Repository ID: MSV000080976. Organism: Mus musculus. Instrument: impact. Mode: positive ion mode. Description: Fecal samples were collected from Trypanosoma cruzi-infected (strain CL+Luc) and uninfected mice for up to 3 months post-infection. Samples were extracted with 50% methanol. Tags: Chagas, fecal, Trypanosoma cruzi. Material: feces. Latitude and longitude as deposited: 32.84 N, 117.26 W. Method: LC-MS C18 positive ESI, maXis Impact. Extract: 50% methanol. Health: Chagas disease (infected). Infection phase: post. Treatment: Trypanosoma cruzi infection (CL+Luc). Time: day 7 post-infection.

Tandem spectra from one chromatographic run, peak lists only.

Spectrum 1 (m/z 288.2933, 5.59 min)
81.0765 = 10%
88.0820 = 13%
106.0926 = 35%
108.0981 = 7%
109.1074 = 10%
117.0780 = 7%
145.1047 = 7%
191.1067 = 7%
207.1206 = 7%
215.1196 = 6%
224.1331 = 10%
235.0994 = 5%
259.0950 = 7%
288.2931 = 100%

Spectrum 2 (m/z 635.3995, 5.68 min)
337.2386 = 2%
536.2366 = 1%
563.3784 = 19%
564.3818 = 6%
565.3848 = 1%
635.3992 = 100%

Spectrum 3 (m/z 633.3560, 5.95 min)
85.0348 = 8%
130.0920 = 9%
143.0926 = 4%
144.1062 = 7%
159.1218 = 5%
164.0432 = 5%
261.1451 = 4%
274.1127 = 6%
374.2240 = 7%
402.2187 = 5%
411.2599 = 6%
536.2354 = 37%
537.2330 = 8%
538.2323 = 4%
554.2430 = 5%
563.3783 = 26%
564.3829 = 9%
633.3574 = 100%

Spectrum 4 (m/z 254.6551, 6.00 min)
81.0769 = 42%
91.0604 = 42%
93.0760 = 49%
95.0925 = 45%
105.0771 = 49%
107.0911 = 74%
109.1082 = 46%
119.0917 = 42%
121.1078 = 44%
130.0527 = 60%
143.0602 = 36%
144.0679 = 38%
170.0827 = 69%
177.0901 = 38%
197.1045 = 38%
203.0646 = 37%
217.0796 = 37%
225.1365 = 100%

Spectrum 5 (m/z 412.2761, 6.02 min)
95.0918 = 9%
105.0756 = 8%
119.0923 = 8%
121.1066 = 10%
133.1073 = 9%
135.1223 = 11%
147.1215 = 16%
149.1378 = 13%
161.1378 = 12%
163.1534 = 10%
175.1520 = 10%
201.1695 = 8%
215.1836 = 12%
247.1732 = 10%
275.2042 = 9%
357.2812 = 100%
358.2841 = 22%
395.2279 = 12%

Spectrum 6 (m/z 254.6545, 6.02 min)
81.0773 = 53%
93.0764 = 59%
95.0920 = 58%
105.0756 = 47%
107.0918 = 73%
109.1070 = 42%
119.0913 = 54%
121.1073 = 37%
130.0520 = 39%
143.0599 = 41%
147.1214 = 39%
170.0831 = 66%
177.0915 = 49%
184.0987 = 51%
193.0423 = 39%
203.0627 = 40%
217.0778 = 54%
225.1367 = 100%

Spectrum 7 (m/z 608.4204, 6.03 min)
195.1428 = 4%
215.1834 = 4%
221.1574 = 3%
247.1726 = 3%
261.1887 = 3%
275.2050 = 3%
339.2700 = 4%
357.2813 = 100%
358.2848 = 30%
359.2871 = 4%
413.2394 = 4%
431.2483 = 18%
432.2512 = 5%
447.2443 = 5%
449.2593 = 47%
450.2628 = 13%
467.2692 = 22%
468.2728 = 7%

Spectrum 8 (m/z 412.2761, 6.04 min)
95.0923 = 11%
107.0917 = 8%
109.1081 = 10%
121.1073 = 10%
133.1074 = 14%
135.1230 = 15%
147.1219 = 21%
149.1362 = 10%
159.1222 = 9%
161.1391 = 18%
201.1672 = 8%
215.1843 = 15%
247.1729 = 15%
261.1902 = 10%
275.2041 = 10%
357.2821 = 100%
358.2850 = 26%
395.2291 = 13%

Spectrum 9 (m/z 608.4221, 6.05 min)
195.1430 = 5%
215.1838 = 3%
221.1580 = 4%
247.1740 = 3%
339.2723 = 4%
357.2823 = 100%
358.2843 = 29%
359.2887 = 3%
403.2726 = 3%
412.2774 = 4%
413.2383 = 4%
431.2495 = 16%
432.2544 = 5%
447.2439 = 8%
449.2602 = 44%
450.2630 = 13%
467.2690 = 21%
468.2737 = 7%

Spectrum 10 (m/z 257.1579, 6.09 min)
93.0760 = 32%
95.0926 = 36%
105.0765 = 43%
107.0921 = 42%
109.1074 = 30%
130.0521 = 35%
143.0599 = 33%
147.1229 = 30%
150.0676 = 31%
170.0841 = 55%
171.0913 = 31%
177.0912 = 42%
178.0991 = 30%
184.0988 = 36%
193.0430 = 33%
197.1060 = 34%
217.0801 = 33%
225.1376 = 100%

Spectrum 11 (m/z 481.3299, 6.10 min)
149.0996 = 3%
191.1099 = 3%
306.2822 = 100%
307.2861 = 29%
308.2881 = 4%
353.2019 = 3%
357.2837 = 2%
397.2730 = 8%
398.2769 = 2%
431.2460 = 2%
432.2489 = 3%
437.2652 = 10%
438.2695 = 3%
450.2622 = 7%
468.2731 = 3%
481.3302 = 78%

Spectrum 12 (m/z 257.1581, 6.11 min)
81.0770 = 32%
93.0767 = 32%
95.0925 = 31%
105.0759 = 26%
107.0916 = 52%
109.1074 = 32%
119.0904 = 27%
121.1074 = 31%
137.0609 = 25%
143.0595 = 27%
150.0671 = 26%
170.0836 = 42%
177.0907 = 41%
197.1059 = 24%
216.1317 = 25%
217.0789 = 27%
225.1367 = 100%
234.1423 = 28%

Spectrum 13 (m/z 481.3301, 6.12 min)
149.1005 = 6%
306.2819 = 100%
307.2858 = 35%
308.2862 = 4%
335.1928 = 3%
341.2131 = 3%
353.2016 = 5%
397.2745 = 8%
398.2760 = 2%
431.2560 = 2%
432.2502 = 4%
437.2667 = 11%
438.2657 = 2%
450.2589 = 4%
468.2748 = 4%
481.3292 = 96%

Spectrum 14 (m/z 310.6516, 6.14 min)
95.0928 = 7%
107.0918 = 12%
119.0922 = 9%
133.1074 = 7%
145.1040 = 11%
159.1198 = 8%
171.1210 = 7%
186.0255 = 9%
202.0201 = 10%
204.0393 = 10%
220.0335 = 26%
222.0486 = 17%
230.0163 = 13%
238.0427 = 46%
240.0579 = 33%
248.0266 = 41%
266.0369 = 100%
267.0445 = 12%

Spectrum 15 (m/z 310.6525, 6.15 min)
95.0917 = 8%
119.0911 = 8%
145.1085 = 8%
159.1246 = 10%
186.0274 = 9%
202.0208 = 12%
204.0363 = 15%
213.1668 = 9%
220.0323 = 23%
222.0486 = 18%
230.0164 = 14%
238.0421 = 29%
240.0576 = 30%
248.0281 = 42%
254.2081 = 7%
266.0385 = 100%
267.0402 = 8%
284.0476 = 14%

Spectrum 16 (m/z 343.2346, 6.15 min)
69.0789 = 21%
93.0758 = 20%
95.0909 = 41%
107.0925 = 29%
109.1065 = 20%
119.0950 = 20%
133.1099 = 20%
135.1252 = 22%
149.1013 = 28%
203.0625 = 22%
247.0887 = 63%
269.1250 = 28%
293.2152 = 20%
302.7248 = 33%
316.2260 = 27%
325.2287 = 32%
335.1939 = 100%

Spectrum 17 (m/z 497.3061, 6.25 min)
125.0058 = 5%
126.0273 = 4%
131.0766 = 6%
184.0775 = 13%
195.0058 = 8%
230.1224 = 6%
313.1782 = 5%
333.2411 = 16%
334.2491 = 5%
433.2744 = 4%
461.2942 = 34%
461.7941 = 21%
462.2937 = 4%
467.2659 = 4%
479.3113 = 8%
494.3495 = 6%
495.3129 = 19%
497.3106 = 100%

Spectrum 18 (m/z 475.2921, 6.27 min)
147.1207 = 7%
149.1008 = 15%
189.1289 = 8%
201.1040 = 7%
230.1252 = 7%
306.2815 = 100%
307.2867 = 18%
337.2072 = 10%
337.2780 = 27%
413.2390 = 11%
431.2498 = 28%
439.2824 = 15%
439.7691 = 8%
449.2611 = 25%
450.2648 = 10%
467.2723 = 11%
473.3264 = 20%
475.2900 = 86%

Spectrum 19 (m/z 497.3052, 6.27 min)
104.1149 = 8%
131.0790 = 5%
145.1095 = 4%
159.1251 = 6%
184.0776 = 16%
187.0412 = 4%
195.0056 = 8%
201.0997 = 7%
307.2293 = 4%
333.2444 = 10%
449.2609 = 11%
457.2350 = 8%
461.2949 = 36%
461.7972 = 9%
462.2915 = 8%
467.2780 = 4%
495.3086 = 25%
497.3103 = 100%

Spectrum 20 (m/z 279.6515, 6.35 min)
86.1031 = 13%
104.1131 = 38%
112.9966 = 18%
125.0055 = 24%
131.0069 = 18%
136.9365 = 19%
149.0196 = 13%
154.9472 = 25%
162.9524 = 11%
172.9574 = 24%
180.9632 = 20%
184.0777 = 100%
190.9680 = 13%
198.9708 = 21%
210.9698 = 10%
216.9840 = 32%
228.9820 = 11%
240.1008 = 8%

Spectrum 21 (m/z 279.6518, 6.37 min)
86.1026 = 14%
104.1134 = 48%
112.9970 = 25%
125.0045 = 19%
131.0086 = 24%
136.9361 = 18%
139.0380 = 13%
149.0192 = 12%
154.9470 = 24%
162.9510 = 11%
172.9572 = 25%
180.9631 = 22%
184.0786 = 100%
190.9677 = 18%
198.9718 = 25%
210.9730 = 12%
216.9823 = 28%
228.9814 = 15%

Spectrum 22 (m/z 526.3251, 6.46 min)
131.0779 = 11%
132.1094 = 3%
135.1254 = 3%
142.0313 = 11%
165.0968 = 5%
194.1110 = 3%
195.0137 = 2%
201.1008 = 6%
222.1321 = 2%
230.1275 = 2%
259.1393 = 2%
319.1772 = 2%
490.3122 = 31%
490.8146 = 22%
491.3197 = 8%
491.8196 = 2%
524.2866 = 2%
526.3247 = 100%

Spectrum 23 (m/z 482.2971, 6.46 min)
131.0748 = 7%
149.1026 = 15%
174.0959 = 6%
181.0860 = 5%
184.0798 = 6%
189.1292 = 7%
201.0984 = 6%
230.1186 = 6%
307.2899 = 8%
308.2978 = 99%
309.2996 = 22%
411.3314 = 7%
446.2879 = 38%
446.7884 = 27%
447.2923 = 10%
463.2864 = 7%
479.2647 = 7%
482.2991 = 100%

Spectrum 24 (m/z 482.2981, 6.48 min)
105.0743 = 4%
121.1079 = 2%
131.0751 = 7%
149.1008 = 5%
160.0619 = 3%
184.0793 = 4%
189.1297 = 3%
201.0999 = 2%
307.2903 = 2%
308.2982 = 100%
309.3024 = 15%
310.2992 = 3%
446.2868 = 25%
446.7889 = 12%
463.2774 = 2%
479.2820 = 5%
480.2857 = 3%
482.2995 = 79%

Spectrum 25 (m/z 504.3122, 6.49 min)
95.0920 = 5%
99.0880 = 3%
131.0762 = 7%
147.1231 = 3%
175.0839 = 3%
184.0762 = 4%
194.1132 = 3%
195.0065 = 10%
201.1006 = 7%
223.1373 = 4%
230.1221 = 6%
439.2862 = 3%
468.2999 = 31%
468.7990 = 19%
469.3163 = 3%
501.3626 = 16%
502.3674 = 9%
504.3116 = 100%

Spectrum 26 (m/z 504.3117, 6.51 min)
81.0761 = 2%
93.0771 = 4%
104.1136 = 4%
121.1076 = 2%
131.0771 = 7%
195.0078 = 11%
201.1017 = 5%
230.1228 = 3%
259.1385 = 3%
308.2964 = 3%
337.2744 = 4%
468.3012 = 22%
468.8018 = 21%
469.3024 = 5%
501.3088 = 4%
501.3598 = 9%
502.3616 = 6%
504.3113 = 100%

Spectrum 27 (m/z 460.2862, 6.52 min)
95.0911 = 5%
131.0778 = 7%
147.1229 = 9%
149.1010 = 43%
151.0803 = 43%
161.1380 = 8%
163.1512 = 7%
165.0968 = 8%
173.1384 = 8%
189.1311 = 14%
191.1114 = 14%
201.1032 = 7%
205.1268 = 10%
230.1195 = 7%
423.3336 = 8%
424.2745 = 12%
441.3389 = 8%
460.2841 = 100%

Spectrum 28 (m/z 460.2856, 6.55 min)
93.0761 = 6%
107.0929 = 8%
119.0910 = 6%
121.1060 = 8%
135.1226 = 12%
147.1218 = 6%
149.1027 = 33%
151.0807 = 89%
152.0807 = 6%
159.1216 = 12%
161.1402 = 7%
175.1187 = 7%
189.1340 = 15%
191.1127 = 17%
203.1484 = 9%
205.1271 = 13%
424.7765 = 7%
460.2847 = 100%

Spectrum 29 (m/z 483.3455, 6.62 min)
109.1082 = 1%
135.1219 = 2%
149.1018 = 3%
166.0994 = 1%
308.2997 = 16%
309.2984 = 4%
310.3081 = 1%
313.2801 = 2%
333.2432 = 2%
353.2023 = 1%
385.3472 = 1%
399.2507 = 1%
446.2906 = 2%
463.2915 = 2%
480.2710 = 1%
481.3282 = 26%
483.3462 = 100%

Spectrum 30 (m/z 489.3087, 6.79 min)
109.1085 = 2%
117.0953 = 2%
122.0343 = 9%
131.0767 = 2%
133.1079 = 4%
145.1073 = 2%
147.1244 = 3%
149.1043 = 2%
155.0171 = 2%
165.0973 = 3%
317.1609 = 2%
375.2088 = 2%
453.3003 = 7%
453.8011 = 5%
486.3648 = 10%
487.3035 = 3%
487.3759 = 26%
489.3065 = 100%

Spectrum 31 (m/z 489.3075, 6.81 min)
117.0980 = 2%
122.0325 = 4%
130.0575 = 3%
131.0748 = 4%
131.0929 = 2%
133.1047 = 2%
159.1255 = 2%
161.1385 = 2%
184.0785 = 2%
201.0990 = 2%
317.1626 = 2%
429.2679 = 2%
453.2995 = 8%
453.7996 = 6%
460.3056 = 2%
486.3645 = 6%
487.3763 = 28%
489.3064 = 100%

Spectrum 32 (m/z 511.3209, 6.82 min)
87.0523 = 2%
93.0773 = 2%
117.0977 = 2%
131.0775 = 1%
184.0770 = 3%
186.0260 = 1%
303.1412 = 2%
337.2724 = 2%
361.1728 = 2%
419.2244 = 2%
475.3094 = 7%
475.8095 = 4%
476.3211 = 2%
477.2753 = 1%
482.3091 = 3%
509.2919 = 4%
511.3198 = 100%

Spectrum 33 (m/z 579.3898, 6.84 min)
109.1069 = 10%
141.0235 = 64%
159.0355 = 11%
179.1841 = 11%
187.1517 = 16%
201.1675 = 13%
203.1850 = 13%
241.1984 = 28%
255.2156 = 22%
259.2085 = 16%
283.2454 = 11%
367.3387 = 100%
368.3423 = 30%
385.3505 = 58%
386.3525 = 23%
541.3468 = 13%
577.3596 = 69%
577.8600 = 34%

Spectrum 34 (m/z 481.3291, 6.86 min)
86.1038 = 4%
104.1134 = 14%
125.0059 = 7%
165.0970 = 4%
181.0325 = 3%
184.0785 = 17%
187.0411 = 8%
188.0449 = 2%
236.0791 = 2%
240.1071 = 2%
308.2997 = 4%
317.2478 = 18%
318.2513 = 4%
337.2107 = 2%
355.2189 = 3%
479.2780 = 2%
479.3219 = 3%
481.3318 = 100%

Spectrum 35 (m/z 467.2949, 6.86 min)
98.9898 = 3%
99.0863 = 3%
149.1018 = 12%
150.1088 = 4%
155.0182 = 4%
161.1354 = 3%
189.1331 = 13%
292.3043 = 6%
293.3103 = 4%
315.2384 = 4%
389.2153 = 4%
411.3610 = 4%
427.2877 = 4%
431.2808 = 3%
431.7825 = 4%
438.7907 = 4%
465.2987 = 20%
467.2942 = 100%

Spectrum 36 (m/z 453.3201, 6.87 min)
81.0778 = 4%
115.0421 = 15%
119.0904 = 6%
121.1052 = 4%
123.0490 = 5%
137.0648 = 13%
151.0818 = 11%
161.1370 = 9%
165.0965 = 5%
175.1536 = 4%
201.1000 = 5%
282.2838 = 4%
313.2791 = 10%
447.2653 = 5%
450.3551 = 5%
453.3156 = 100%

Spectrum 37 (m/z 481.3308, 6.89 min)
86.1042 = 1%
95.0921 = 1%
104.1137 = 5%
125.0066 = 2%
149.1010 = 1%
165.0968 = 3%
184.0779 = 7%
187.0414 = 2%
224.0951 = 2%
236.0821 = 1%
240.1025 = 1%
293.2708 = 1%
308.2974 = 2%
317.2464 = 7%
318.2517 = 2%
355.2162 = 1%
479.2872 = 1%
481.3305 = 100%

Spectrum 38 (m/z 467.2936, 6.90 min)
125.1009 = 3%
135.1224 = 3%
149.1005 = 10%
173.1349 = 3%
175.1194 = 3%
189.1299 = 8%
223.1115 = 3%
249.1130 = 2%
255.2130 = 3%
292.3016 = 4%
431.2853 = 3%
438.2852 = 3%
447.2462 = 3%
465.2981 = 12%
467.2936 = 100%

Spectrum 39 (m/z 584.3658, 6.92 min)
81.0784 = 1%
103.0814 = 2%
131.0764 = 9%
141.0237 = 2%
175.1367 = 1%
201.0993 = 2%
230.1216 = 2%
259.1428 = 1%
327.1824 = 1%
443.2650 = 1%
519.3365 = 2%
548.3555 = 27%
548.8596 = 16%
549.3599 = 7%
549.8519 = 2%
581.3682 = 1%
582.3542 = 1%
584.3650 = 100%

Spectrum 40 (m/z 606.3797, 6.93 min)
103.0812 = 2%
131.0762 = 13%
142.9443 = 1%
163.0043 = 1%
189.1162 = 1%
199.0271 = 5%
217.0375 = 2%
427.3602 = 2%
539.2789 = 1%
541.3429 = 1%
570.3688 = 24%
570.8696 = 17%
571.3719 = 8%
571.8791 = 2%
603.3887 = 3%
604.3619 = 1%
604.3972 = 2%
606.3793 = 100%

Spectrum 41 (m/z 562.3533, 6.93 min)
95.0951 = 2%
103.0816 = 2%
117.0963 = 3%
131.0759 = 13%
149.1396 = 1%
201.1005 = 3%
230.1220 = 2%
259.1449 = 2%
327.1828 = 1%
367.3405 = 2%
385.3516 = 1%
526.3417 = 29%
526.8446 = 19%
527.3473 = 7%
527.8493 = 2%
559.3468 = 1%
559.3821 = 1%
562.3540 = 100%

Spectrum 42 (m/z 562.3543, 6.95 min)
95.0920 = 1%
103.0822 = 4%
117.0929 = 1%
131.0767 = 14%
132.0800 = 1%
173.1384 = 1%
201.1017 = 2%
223.1303 = 1%
230.1215 = 3%
259.1418 = 2%
367.3420 = 1%
429.2975 = 1%
526.3432 = 31%
526.8447 = 19%
527.3461 = 7%
527.8442 = 2%
559.3613 = 3%
562.3536 = 100%

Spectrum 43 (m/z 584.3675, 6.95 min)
103.0831 = 1%
109.1080 = 1%
117.0969 = 2%
131.0757 = 7%
175.1343 = 1%
189.1145 = 1%
201.0999 = 2%
230.1195 = 1%
369.3495 = 2%
371.2360 = 1%
548.3578 = 19%
548.7931 = 1%
548.8574 = 18%
549.3607 = 5%
549.8660 = 1%
581.3693 = 1%
581.4326 = 1%
584.3663 = 100%

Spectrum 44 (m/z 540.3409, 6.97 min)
103.0811 = 1%
115.0813 = 1%
117.0968 = 2%
131.0763 = 5%
132.1061 = 1%
135.1235 = 1%
181.0844 = 2%
201.1013 = 1%
230.1253 = 1%
259.1706 = 1%
313.2027 = 1%
497.2953 = 1%
504.3300 = 20%
504.8321 = 12%
505.3334 = 3%
505.8317 = 1%
511.3347 = 1%
540.3405 = 100%

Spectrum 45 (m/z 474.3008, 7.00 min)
119.0941 = 3%
121.1063 = 3%
135.1243 = 2%
139.0287 = 3%
149.1010 = 4%
151.0818 = 2%
152.0366 = 2%
165.0947 = 7%
174.0959 = 3%
175.1518 = 2%
181.0842 = 2%
189.1327 = 3%
194.1137 = 2%
201.1042 = 2%
438.2902 = 33%
438.7921 = 18%
439.2961 = 6%
474.3015 = 100%

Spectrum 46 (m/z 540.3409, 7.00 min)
103.0443 = 1%
117.0970 = 2%
131.0761 = 3%
135.1200 = 1%
175.1402 = 1%
201.0997 = 1%
242.2891 = 1%
303.1468 = 1%
313.2042 = 1%
331.2089 = 1%
361.1881 = 1%
419.2287 = 1%
504.3317 = 8%
504.8341 = 5%
505.3314 = 2%
511.3385 = 3%
511.8420 = 1%
540.3406 = 100%

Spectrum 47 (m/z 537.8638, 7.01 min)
117.0966 = 30%
131.0762 = 40%
132.1076 = 14%
175.1362 = 30%
184.0795 = 18%
230.1221 = 17%
233.1782 = 15%
242.2900 = 13%
313.1967 = 14%
331.2144 = 12%
361.1875 = 32%
419.2447 = 14%
477.2685 = 19%
504.3284 = 100%
504.8316 = 32%
511.3422 = 26%
511.8315 = 18%
535.3155 = 29%

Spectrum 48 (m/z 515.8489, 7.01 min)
87.0522 = 14%
103.0471 = 15%
117.0974 = 37%
131.0770 = 32%
175.1397 = 19%
201.0982 = 25%
255.1555 = 17%
313.2042 = 24%
317.1623 = 31%
375.1978 = 31%
433.2450 = 22%
473.2692 = 14%
482.3163 = 100%
482.8194 = 92%
489.3241 = 40%
513.3178 = 19%
513.3578 = 24%
514.2711 = 27%

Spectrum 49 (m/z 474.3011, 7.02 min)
131.0782 = 2%
139.0293 = 2%
145.1077 = 2%
147.1205 = 2%
149.1030 = 4%
165.0946 = 3%
174.0951 = 2%
181.0868 = 3%
194.1117 = 2%
201.0129 = 2%
201.1009 = 2%
230.1208 = 2%
259.1387 = 2%
438.2912 = 37%
438.7914 = 18%
439.2957 = 7%
471.3288 = 2%
474.3010 = 100%

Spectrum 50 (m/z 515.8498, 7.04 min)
103.0436 = 19%
117.0976 = 45%
131.0771 = 32%
175.1388 = 23%
196.0902 = 23%
245.1314 = 18%
317.1642 = 25%
353.2116 = 24%
375.1999 = 48%
433.2484 = 38%
482.3184 = 100%
482.8179 = 47%
489.3263 = 50%
489.8350 = 32%
491.2807 = 39%
513.3120 = 35%
513.3553 = 34%
514.2643 = 48%

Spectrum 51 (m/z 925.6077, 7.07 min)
922.0117 = 100%
923.0118 = 25%
924.0175 = 4%
925.6086 = 59%

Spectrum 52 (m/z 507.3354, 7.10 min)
84.9663 = 4%
119.0919 = 4%
135.1226 = 5%
184.0772 = 4%
339.2957 = 6%
375.2012 = 4%
433.2449 = 5%
441.2974 = 5%
446.2711 = 5%
459.3137 = 7%
469.3022 = 4%
474.2968 = 9%
477.3257 = 12%
487.3102 = 18%
491.2756 = 4%
504.2966 = 12%
504.7982 = 14%
505.3222 = 100%

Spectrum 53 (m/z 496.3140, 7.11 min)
98.9887 = 3%
116.0772 = 1%
117.0969 = 1%
149.1385 = 1%
155.0158 = 6%
175.1394 = 1%
184.0753 = 1%
229.0557 = 1%
255.1603 = 1%
331.1747 = 3%
389.2176 = 2%
429.2839 = 1%
447.2603 = 4%
460.3009 = 2%
460.8106 = 2%
467.3127 = 4%
467.8087 = 3%
496.3131 = 100%

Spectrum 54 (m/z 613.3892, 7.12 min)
103.0810 = 3%
117.0974 = 1%
131.0759 = 14%
132.0804 = 1%
142.9437 = 2%
201.1022 = 2%
230.1218 = 2%
259.1403 = 1%
441.3399 = 1%
443.2621 = 1%
577.3773 = 25%
577.8287 = 1%
577.8807 = 15%
578.3847 = 5%
578.8939 = 2%
579.3675 = 1%
611.3642 = 1%
613.3873 = 100%

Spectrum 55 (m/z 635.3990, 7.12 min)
83.0931 = 1%
103.0811 = 3%
131.0757 = 15%
132.0789 = 2%
175.1392 = 2%
230.1242 = 1%
335.1957 = 2%
339.2274 = 3%
353.1973 = 2%
357.2361 = 3%
421.2448 = 1%
599.3915 = 23%
599.8913 = 11%
600.3943 = 4%
600.8836 = 2%
632.4609 = 2%
633.4033 = 1%
635.4006 = 100%

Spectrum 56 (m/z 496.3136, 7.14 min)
86.1023 = 2%
98.9907 = 5%
155.0159 = 8%
165.0995 = 2%
175.1368 = 2%
184.0765 = 2%
331.1802 = 2%
389.2179 = 3%
447.2582 = 2%
448.2586 = 2%
460.3022 = 3%
467.3152 = 3%
467.8112 = 4%
468.3213 = 2%
493.2984 = 2%
496.3150 = 100%

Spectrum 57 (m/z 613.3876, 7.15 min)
103.0824 = 2%
117.0962 = 2%
131.0761 = 13%
133.0919 = 1%
137.0664 = 1%
142.9441 = 2%
175.1381 = 2%
201.1004 = 1%
230.1227 = 3%
259.1400 = 2%
577.3762 = 24%
577.8138 = 1%
577.8774 = 14%
578.3804 = 6%
578.8869 = 2%
579.3817 = 2%
585.3833 = 1%
613.3871 = 100%

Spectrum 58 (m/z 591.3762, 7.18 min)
103.0830 = 1%
117.0966 = 2%
131.0755 = 9%
151.0811 = 7%
152.0847 = 1%
175.0796 = 1%
175.1369 = 1%
191.1121 = 2%
230.1190 = 1%
259.1420 = 1%
555.3633 = 14%
555.8673 = 10%
556.3669 = 5%
556.8705 = 2%
562.8647 = 1%
589.3705 = 1%
589.4117 = 1%
591.3736 = 100%

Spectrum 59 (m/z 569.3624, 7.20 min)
99.0858 = 1%
103.0819 = 1%
117.0975 = 3%
131.0760 = 3%
142.9456 = 2%
165.0957 = 2%
175.1367 = 2%
194.1127 = 1%
233.1786 = 1%
259.1411 = 1%
419.2249 = 1%
533.3522 = 8%
533.8560 = 4%
534.3541 = 2%
534.8528 = 1%
540.3585 = 1%
540.8605 = 2%
569.3618 = 100%

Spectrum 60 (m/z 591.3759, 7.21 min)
81.0388 = 1%
117.0967 = 4%
131.0766 = 4%
141.0245 = 1%
151.0820 = 10%
175.0802 = 2%
175.1389 = 2%
191.1120 = 2%
201.1028 = 1%
480.3600 = 1%
481.3671 = 1%
555.3207 = 1%
555.3643 = 6%
555.8662 = 6%
556.3643 = 2%
562.3741 = 2%
589.4072 = 1%
591.3746 = 100%

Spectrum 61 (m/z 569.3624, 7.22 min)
117.0974 = 3%
131.0757 = 1%
142.9437 = 1%
165.0982 = 1%
175.1388 = 2%
230.1225 = 1%
259.1428 = 1%
313.1981 = 1%
361.1839 = 1%
371.2450 = 1%
419.2260 = 1%
533.3514 = 5%
533.8541 = 3%
534.3553 = 1%
535.3052 = 1%
540.3648 = 2%
540.8643 = 1%
569.3617 = 100%

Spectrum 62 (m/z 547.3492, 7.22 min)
87.0525 = 1%
117.0974 = 2%
131.0757 = 3%
175.1375 = 1%
184.0767 = 1%
259.1432 = 1%
375.2012 = 1%
487.2823 = 2%
491.2870 = 1%
505.3226 = 1%
511.3392 = 8%
511.8393 = 5%
512.3427 = 2%
518.3457 = 2%
518.8478 = 1%
523.3300 = 1%
545.3628 = 1%
547.3479 = 100%

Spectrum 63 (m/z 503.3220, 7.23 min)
131.0739 = 5%
175.1401 = 2%
201.1045 = 2%
230.1190 = 3%
290.1810 = 1%
435.2419 = 1%
447.2946 = 2%
467.3126 = 45%
467.8119 = 26%
468.3172 = 9%
468.8111 = 2%
487.3134 = 2%
500.3722 = 2%
501.3553 = 5%
503.3213 = 100%

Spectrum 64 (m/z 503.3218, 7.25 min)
117.0955 = 1%
122.0343 = 2%
131.0789 = 5%
132.0801 = 2%
165.0948 = 1%
195.0098 = 1%
322.8698 = 1%
389.2526 = 2%
438.2885 = 1%
464.3381 = 1%
467.2621 = 3%
467.3137 = 44%
467.8126 = 30%
468.3140 = 6%
468.8164 = 5%
501.3177 = 2%
501.3609 = 4%
503.3211 = 100%

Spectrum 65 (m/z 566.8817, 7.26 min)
103.0458 = 57%
117.0978 = 92%
131.0766 = 24%
142.9436 = 59%
165.0969 = 30%
175.1392 = 57%
303.1469 = 21%
313.2081 = 22%
361.1868 = 55%
419.2328 = 56%
477.2727 = 41%
533.3517 = 100%
533.8492 = 57%
535.3088 = 30%
540.3621 = 78%
540.8597 = 48%
563.3745 = 22%
565.3317 = 27%

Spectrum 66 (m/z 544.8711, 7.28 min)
103.0451 = 45%
117.0963 = 100%
131.0791 = 49%
175.1363 = 38%
236.0802 = 33%
313.2012 = 28%
317.1596 = 30%
371.2483 = 32%
375.1982 = 73%
433.2458 = 62%
487.2795 = 45%
491.2817 = 53%
505.3206 = 51%
511.3403 = 61%
511.8371 = 35%
518.3458 = 97%
518.8525 = 36%
523.3349 = 43%

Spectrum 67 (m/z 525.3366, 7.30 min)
87.0523 = 2%
104.1142 = 6%
117.0953 = 2%
131.0747 = 2%
142.9425 = 1%
175.1389 = 2%
184.0774 = 31%
331.1768 = 2%
341.3087 = 3%
342.3114 = 1%
389.2183 = 2%
489.3320 = 2%
489.8237 = 3%
490.3228 = 2%
496.3332 = 4%
496.8380 = 3%
497.3284 = 2%
525.3364 = 100%

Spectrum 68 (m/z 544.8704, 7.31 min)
117.0976 = 47%
131.0773 = 64%
175.1398 = 39%
317.1634 = 33%
389.2513 = 30%
433.2415 = 49%
434.2473 = 40%
487.2830 = 49%
491.2882 = 60%
505.3191 = 45%
511.3365 = 100%
511.8427 = 56%
518.3494 = 99%
518.8421 = 34%
523.3326 = 43%
541.3376 = 38%
543.3159 = 38%
543.3651 = 75%

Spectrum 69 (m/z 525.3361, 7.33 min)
99.0875 = 1%
104.1141 = 4%
117.0967 = 3%
131.0782 = 2%
142.9440 = 2%
184.0784 = 17%
185.0816 = 1%
331.1781 = 2%
341.3065 = 2%
389.2228 = 2%
447.2608 = 2%
489.3201 = 2%
496.3322 = 4%
496.8378 = 3%
497.3332 = 1%
505.2974 = 2%
523.3163 = 1%
525.3358 = 100%

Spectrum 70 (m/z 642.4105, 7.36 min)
103.0774 = 2%
109.1063 = 2%
117.0970 = 2%
131.0758 = 10%
132.0798 = 2%
141.0257 = 2%
165.0966 = 29%
166.1006 = 4%
199.0269 = 4%
230.1244 = 2%
343.2291 = 2%
469.3675 = 47%
470.3726 = 9%
606.3973 = 21%
606.9010 = 12%
607.4046 = 8%
607.8976 = 2%
642.4080 = 100%

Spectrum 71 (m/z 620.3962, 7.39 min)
103.0819 = 2%
117.0973 = 1%
131.0760 = 13%
165.0957 = 1%
175.1388 = 2%
189.1185 = 1%
321.2459 = 2%
353.2001 = 3%
371.2148 = 3%
372.2219 = 1%
584.3859 = 21%
584.8892 = 13%
585.3929 = 6%
585.8964 = 1%
617.3885 = 2%
618.3851 = 2%
618.4404 = 1%
620.3958 = 100%

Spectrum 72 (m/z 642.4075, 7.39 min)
89.0670 = 2%
117.0950 = 2%
131.0765 = 10%
133.0928 = 2%
165.0963 = 24%
166.1025 = 2%
175.1387 = 2%
199.0289 = 3%
259.1421 = 1%
369.1698 = 1%
469.3676 = 32%
470.3714 = 10%
606.3961 = 15%
606.8968 = 9%
607.3962 = 4%
609.3789 = 1%
613.4073 = 2%
642.4095 = 100%

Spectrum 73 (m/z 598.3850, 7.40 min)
103.0805 = 2%
117.0963 = 3%
131.0773 = 10%
132.0788 = 1%
135.1268 = 1%
155.0411 = 1%
259.1448 = 1%
461.2744 = 1%
462.2783 = 1%
538.3585 = 1%
559.3483 = 1%
562.3723 = 16%
562.8713 = 11%
563.3724 = 3%
563.8720 = 2%
595.3618 = 2%
598.3837 = 100%

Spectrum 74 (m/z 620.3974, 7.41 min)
81.0404 = 2%
117.0979 = 4%
131.0751 = 8%
165.0969 = 1%
175.1388 = 3%
230.1218 = 1%
313.1976 = 1%
327.1817 = 1%
353.2024 = 3%
371.2128 = 4%
584.3844 = 15%
584.8867 = 11%
585.3885 = 4%
585.8841 = 1%
591.3917 = 1%
617.3925 = 2%
618.3948 = 1%
620.3954 = 100%
